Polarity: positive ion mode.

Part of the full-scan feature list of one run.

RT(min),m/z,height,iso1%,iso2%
0.71,149.962,1.2e1,-,-
0.71,710.777,1.1e1,-,-
0.71,647.802,9.6e0,-,-
0.72,754.850,3.9e1,-,-
0.72,263.938,3.6e1,-,-
0.72,483.862,3.1e1,-,-
0.72,330.855,3.0e1,-,-
0.72,272.946,2.9e1,-,-
0.72,328.896,2.3e1,-,-
0.73,496.903,4.0e1,-,-
0.73,130.019,2.7e1,-,-
0.73,153.035,2.5e1,-,-
0.73,784.804,2.1e1,-,-
0.85,120.066,3.9e1,-,-
0.85,158.914,3.6e1,-,-
0.85,403.927,1.6e1,-,-
0.86,113.000,1.9e1,-,-
0.87,169.057,3.8e1,-,-
0.87,261.045,2.5e1,-,-
0.88,199.046,3.7e1,-,-
0.89,159.053,3.6e1,-,-
0.92,248.048,2.8e1,-,-
0.93,120.067,1.9e1,-,-
0.94,115.038,2.8e1,-,-
0.95,136.064,3.6e1,-,-
0.95,462.181,3.6e1,-,-
0.95,1067.326,3.5e1,-,-
0.95,204.085,3.2e1,-,-
0.95,541.642,2.8e1,-,-
0.95,1422.386,2.3e1,-,-
0.95,525.658,2.1e1,-,-
0.96,740.168,3.7e1,-,-
0.96,448.165,3.6e1,-,-
0.96,354.100,2.5e1,-,-
0.97,805.175,3.9e1,-,-
0.98,495.018,3.8e1,-,-
0.98,367.998,2.2e1,-,-
0.99,499.124,2.7e1,-,-
1.01,322.973,3.6e1,-,-
1.02,203.056,1.8e1,-,-
